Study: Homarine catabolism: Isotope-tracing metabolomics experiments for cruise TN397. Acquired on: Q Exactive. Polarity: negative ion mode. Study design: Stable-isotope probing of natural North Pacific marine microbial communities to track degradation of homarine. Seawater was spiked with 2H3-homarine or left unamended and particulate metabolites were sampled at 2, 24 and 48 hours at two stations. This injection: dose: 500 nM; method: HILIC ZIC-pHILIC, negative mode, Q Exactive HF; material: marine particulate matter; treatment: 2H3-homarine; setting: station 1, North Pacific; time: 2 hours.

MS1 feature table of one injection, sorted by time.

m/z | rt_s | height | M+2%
246.982 | 643 | 1.7e5 | -
146.966 | 644 | 4.6e4 | -
352.989 | 644 | 4.6e4 | -
597.495 | 645 | 7.3e4 | -
491.489 | 645 | 6.0e4 | -
437.487 | 645 | 6.0e4 | -
497.660 | 645 | 4.2e4 | -
302.981 | 645 | 4.0e4 | -
594.500 | 645 | 3.9e4 | -
144.969 | 646 | 3.5e5 | -
301.983 | 646 | 2.8e5 | -
123.948 | 646 | 2.7e5 | -
356.983 | 646 | 2.0e5 | -
355.985 | 646 | 1.5e5 | -
199.970 | 646 | 1.2e5 | -
489.491 | 646 | 7.4e4 | -
382.486 | 646 | 7.3e4 | -
289.070 | 646 | 6.8e4 | -
408.988 | 646 | 6.7e4 | -
488.493 | 646 | 6.4e4 | -
517.990 | 646 | 6.3e4 | -
622.998 | 646 | 6.2e4 | -
384.483 | 646 | 5.3e4 | -
694.667 | 646 | 5.2e4 | -
694.003 | 646 | 5.0e4 | -
353.988 | 646 | 4.9e4 | -
544.492 | 646 | 4.4e4 | -
567.998 | 646 | 4.1e4 | -
303.980 | 646 | 2.4e5 | -
462.990 | 646 | 2.0e5 | 91
250.977 | 646 | 1.9e5 | -
108.919 | 646 | 1.9e5 | -
91.966 | 646 | 1.3e5 | -
305.977 | 646 | 1.1e5 | -
515.993 | 646 | 8.7e4 | -
357.982 | 646 | 8.4e4 | -
461.991 | 646 | 8.2e4 | -
622.000 | 646 | 6.3e4 | -
201.000 | 646 | 4.4e4 | -
543.493 | 646 | 4.3e4 | -
571.992 | 646 | 3.8e4 | -
413.981 | 646 | 3.7e4 | -
125.945 | 647 | 2.7e5 | -
106.922 | 647 | 1.8e5 | -
329.483 | 647 | 1.7e5 | -
328.485 | 647 | 1.6e5 | -
299.986 | 647 | 1.5e5 | -
174.077 | 647 | 1.2e5 | -
358.980 | 647 | 8.0e4 | -
435.490 | 647 | 7.6e4 | -
383.485 | 647 | 7.1e4 | -
252.974 | 647 | 6.5e4 | -
569.995 | 647 | 5.8e4 | -
695.334 | 647 | 5.8e4 | -
438.485 | 647 | 5.1e4 | -
624.995 | 647 | 5.1e4 | -
838.672 | 647 | 4.7e4 | -
541.496 | 647 | 4.7e4 | -
458.996 | 647 | 4.5e4 | -
625.994 | 647 | 4.1e4 | -
677.001 | 647 | 3.9e4 | -
695.999 | 647 | 3.7e4 | -
123.948 | 648 | 2.8e5 | -
330.482 | 648 | 1.5e5 | -
409.986 | 648 | 1.4e5 | -
460.993 | 648 | 1.4e5 | -
127.942 | 648 | 1.1e5 | -
331.480 | 648 | 9.5e4 | -
411.984 | 648 | 8.5e4 | -
490.490 | 648 | 8.2e4 | -
327.486 | 648 | 8.1e4 | -
623.997 | 648 | 7.4e4 | -
113.923 | 648 | 5.0e4 | -
332.479 | 648 | 4.9e4 | -
570.993 | 648 | 4.2e4 | -
112.985 | 649 | 7.7e4 | -
436.488 | 649 | 7.1e4 | -
410.985 | 649 | 5.3e4 | -
514.994 | 649 | 4.1e4 | -
112.998 | 650 | 1.5e5 | -
157.010 | 650 | 1.1e5 | -
595.498 | 650 | 5.7e4 | -
492.487 | 650 | 4.4e4 | -
118.050 | 651 | 5.9e4 | -
217.048 | 652 | 1.1e5 | -
97.018 | 653 | 5.0e4 | -
155.014 | 653 | 3.8e4 | -
94.924 | 654 | 4.1e5 | -
61.001 | 654 | 1.4e5 | -
199.004 | 654 | 1.3e5 | -
126.903 | 654 | 1.1e5 | -
128.900 | 654 | 7.7e4 | -
96.921 | 654 | 7.1e4 | -
148.863 | 654 | 5.4e4 | -
219.045 | 654 | 4.0e4 | -
114.919 | 655 | 1.2e5 | -
100.970 | 655 | 7.6e4 | -
184.062 | 655 | 5.6e4 | -
74.993 | 656 | 2.7e5 | -
134.883 | 656 | 2.6e5 | -
146.866 | 656 | 2.1e5 | -
144.869 | 656 | 1.7e5 | -
330.919 | 656 | 7.8e4 | -
480.909 | 656 | 4.3e4 | -
92.959 | 657 | 3.5e5 | 45
257.939 | 657 | 1.7e5 | -
159.905 | 657 | 1.5e5 | -
286.912 | 657 | 6.4e4 | -
135.894 | 657 | 5.6e4 | -
136.891 | 658 | 1.9e5 | -
182.930 | 658 | 1.3e5 | -
61.036 | 658 | 5.5e4 | -
259.936 | 658 | 5.4e4 | -
210.931 | 659 | 3.2e5 | -
99.019 | 659 | 1.1e5 | -
209.934 | 659 | 7.8e4 | -
169.833 | 659 | 6.8e4 | -
108.936 | 659 | 6.6e4 | -
126.002 | 659 | 4.1e4 | -
167.836 | 660 | 4.8e4 | -
157.011 | 660 | 4.6e4 | -
148.051 | 662 | 2.4e5 | -
122.035 | 662 | 2.1e5 | -
146.072 | 662 | 1.0e5 | -
150.950 | 662 | 5.2e4 | -
162.078 | 662 | 4.9e4 | -
185.083 | 662 | 4.6e4 | -
256.236 | 662 | 4.3e4 | -
130.027 | 662 | 4.2e4 | -
99.008 | 662 | 3.9e4 | -
105.045 | 663 | 2.7e5 | -
99.019 | 663 | 1.3e5 | -
61.027 | 663 | 7.9e4 | -
135.067 | 663 | 6.8e4 | -
140.046 | 663 | 6.7e4 | -
161.083 | 663 | 5.5e4 | -
216.089 | 663 | 5.1e4 | -
151.051 | 663 | 4.5e4 | -
142.040 | 663 | 3.7e4 | -
170.833 | 664 | 4.5e4 | -
138.030 | 665 | 5.9e4 | -
77.968 | 666 | 4.4e4 | -
228.070 | 666 | 4.0e4 | -
214.081 | 667 | 8.5e4 | -
82.960 | 667 | 4.2e4 | -
248.766 | 667 | 3.7e4 | -
103.039 | 668 | 7.2e4 | -
128.034 | 668 | 4.7e4 | -
211.912 | 668 | 4.5e4 | -
135.044 | 668 | 4.2e4 | -
192.972 | 668 | 3.8e4 | -
123.019 | 669 | 6.8e4 | -
172.976 | 669 | 6.2e4 | -
136.051 | 670 | 4.0e5 | -
122.035 | 670 | 3.1e5 | -
110.035 | 670 | 3.0e5 | -
148.051 | 670 | 3.0e5 | -
66.009 | 670 | 2.9e5 | -
131.035 | 670 | 2.9e5 | -
111.055 | 670 | 2.8e5 | -
95.024 | 670 | 2.7e5 | -
123.055 | 670 | 2.6e5 | -
65.997 | 670 | 2.4e5 | -
108.019 | 670 | 2.0e5 | -
76.987 | 670 | 1.9e5 | -
138.066 | 670 | 1.7e5 | -
147.067 | 670 | 1.5e5 | -
149.046 | 670 | 1.5e5 | -
189.078 | 670 | 1.3e5 | -
125.035 | 670 | 1.3e5 | -
177.078 | 670 | 1.3e5 | -
173.083 | 670 | 1.0e5 | -
152.046 | 670 | 9.7e4 | -
133.040 | 670 | 9.1e4 | -
160.051 | 670 | 8.5e4 | -
139.051 | 670 | 8.4e4 | -
166.062 | 670 | 7.8e4 | -
120.019 | 670 | 7.8e4 | -
165.078 | 670 | 7.5e4 | -
164.046 | 670 | 7.4e4 | -
108.039 | 670 | 6.9e4 | -
135.067 | 670 | 6.5e4 | -
98.035 | 670 | 6.0e4 | -
201.078 | 670 | 5.8e4 | -
112.039 | 670 | 5.4e4 | -
183.067 | 670 | 5.2e4 | -
158.047 | 670 | 5.1e4 | -
200.094 | 670 | 4.9e4 | -
107.037 | 670 | 4.9e4 | -
116.034 | 670 | 4.7e4 | -
164.082 | 670 | 4.5e4 | -
94.040 | 670 | 4.4e4 | -
115.014 | 670 | 4.4e4 | -
216.089 | 670 | 4.2e4 | -
179.057 | 670 | 3.9e4 | -
95.975 | 671 | 2.1e5 | -
84.019 | 671 | 1.1e5 | -
171.138 | 671 | 6.8e4 | -
165.040 | 671 | 5.7e4 | -
215.033 | 672 | 5.4e4 | -
